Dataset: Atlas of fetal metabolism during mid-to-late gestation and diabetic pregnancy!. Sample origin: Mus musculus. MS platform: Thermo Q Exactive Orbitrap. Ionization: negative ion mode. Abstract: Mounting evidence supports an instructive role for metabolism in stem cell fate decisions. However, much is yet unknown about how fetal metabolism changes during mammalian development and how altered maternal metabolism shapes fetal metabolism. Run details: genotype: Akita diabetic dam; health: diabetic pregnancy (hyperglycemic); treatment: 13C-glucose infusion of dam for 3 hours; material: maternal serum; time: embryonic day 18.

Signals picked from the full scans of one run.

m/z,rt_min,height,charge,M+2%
685.432,1.99,1.3e6,-,-
241.143,1.99,8.9e5,-,-
157.085,1.99,8.2e5,-,-
207.010,1.99,7.5e5,-,-
378.240,1.99,7.0e5,-,-
365.231,1.99,6.9e5,-,-
242.138,1.99,6.4e5,-,-
271.190,1.99,6.2e5,-,-
267.159,1.99,6.2e5,-,-
243.159,1.99,5.9e5,-,-
255.159,1.99,5.8e5,-,-
239.996,2.03,1.6e6,1,-
203.000,2.08,7.2e5,-,-
131.070,2.13,1.4e6,1,-
103.038,2.13,8.4e5,-,-
172.990,2.18,3.7e7,1,4
101.059,2.18,2.2e6,1,-
156.065,2.18,8.5e5,1,-
190.053,2.18,7.2e5,1,-
148.999,2.23,5.8e6,1,-
115.038,2.23,1.2e6,1,-
127.050,2.23,8.4e5,-,-
179.010,2.23,8.3e5,1,-
91.020,2.23,5.9e5,-,-
178.049,2.28,4.4e6,1,-
245.092,2.43,5.8e5,1,-
121.028,2.48,8.1e5,1,-
188.985,2.53,1.5e7,1,4
117.054,2.53,2.3e6,1,-
125.034,2.53,6.0e5,1,-
188.070,2.68,7.9e5,1,-
151.050,2.73,7.3e5,1,-
124.990,2.83,5.5e6,1,4
202.049,2.83,2.7e6,1,-
87.044,2.83,1.9e6,1,-
142.049,2.83,6.7e5,1,-
188.001,2.88,6.9e5,1,-
103.038,3.14,4.4e6,-,-
133.990,3.14,1.2e6,1,4
217.002,3.14,1.2e6,1,29
